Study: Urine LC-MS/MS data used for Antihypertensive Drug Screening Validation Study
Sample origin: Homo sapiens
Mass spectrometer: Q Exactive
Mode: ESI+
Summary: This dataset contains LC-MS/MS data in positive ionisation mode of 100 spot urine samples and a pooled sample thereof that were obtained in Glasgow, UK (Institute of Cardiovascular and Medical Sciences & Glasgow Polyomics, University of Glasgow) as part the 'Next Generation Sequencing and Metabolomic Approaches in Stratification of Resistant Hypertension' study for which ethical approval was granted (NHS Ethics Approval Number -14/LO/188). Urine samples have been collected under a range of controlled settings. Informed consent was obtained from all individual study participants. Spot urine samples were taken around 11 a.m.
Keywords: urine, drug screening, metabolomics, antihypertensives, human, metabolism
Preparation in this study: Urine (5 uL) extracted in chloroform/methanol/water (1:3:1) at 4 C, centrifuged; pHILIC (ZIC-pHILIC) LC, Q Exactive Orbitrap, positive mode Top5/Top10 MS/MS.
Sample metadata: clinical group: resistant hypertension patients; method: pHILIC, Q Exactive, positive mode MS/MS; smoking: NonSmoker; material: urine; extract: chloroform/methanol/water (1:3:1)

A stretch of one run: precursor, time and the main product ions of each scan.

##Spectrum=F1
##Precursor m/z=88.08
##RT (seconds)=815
#mass/charge,Int.
53.039,134
60.081,176
70.065,5386
71.049,260
71.068,308
85.897,139
88.076,10000

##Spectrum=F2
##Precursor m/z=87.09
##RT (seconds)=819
#mass/charge,Int.
53.039,1273
58.065,299
70.065,10000
75.100,209
87.092,1466

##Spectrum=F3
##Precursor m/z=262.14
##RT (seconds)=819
#mass/charge,Int.
56.050,519
65.043,354
71.914,320
74.024,515
84.081,10000
91.054,628
96.008,322
129.102,2015
130.087,1482
143.931,308
147.112,1356
170.952,363
244.132,420
245.112,852
262.140,2242

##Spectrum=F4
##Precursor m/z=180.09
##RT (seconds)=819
#mass/charge,Int.
56.965,10000
74.975,246
97.991,1019
105.033,498
116.002,1348
134.012,437
162.077,309

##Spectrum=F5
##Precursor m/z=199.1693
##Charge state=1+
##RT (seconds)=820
#mass/charge,Int.
53.003,1122
55.055,1853
69.070,10000
83.085,275
111.116,7476
158.155,251
181.071,358

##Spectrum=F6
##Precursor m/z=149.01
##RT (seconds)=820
#mass/charge,Int.
59.049,500
60.891,332
61.963,430
62.929,4912
62.982,440
73.065,1630
121.965,515
125.998,10000
149.013,876

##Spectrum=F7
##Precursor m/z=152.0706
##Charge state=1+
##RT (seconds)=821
#mass/charge,Int.
63.932,435
65.039,1001
69.070,602
86.049,456
95.060,448
107.049,549
110.060,10000
111.044,871
152.071,7695

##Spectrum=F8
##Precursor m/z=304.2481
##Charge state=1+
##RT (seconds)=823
#mass/charge,Int.
53.002,516
55.054,1214
69.070,7480
83.085,275
111.116,10000
199.168,1410

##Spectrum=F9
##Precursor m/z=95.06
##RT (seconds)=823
#mass/charge,Int.
53.998,10000
54.034,4587
68.049,742
95.060,6875

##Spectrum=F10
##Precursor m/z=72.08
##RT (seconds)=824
#mass/charge,Int.
51.925,86
53.978,81
55.055,1823
57.058,1079
72.081,10000

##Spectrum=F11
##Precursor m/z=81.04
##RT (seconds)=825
#mass/charge,Int.
53.998,2820
54.034,10000
59.887,379

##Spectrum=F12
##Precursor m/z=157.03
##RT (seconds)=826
#mass/charge,Int.
51.081,552
55.083,627
56.965,10000
65.076,753
65.900,594
111.055,783
111.075,3545
148.116,787
150.874,784
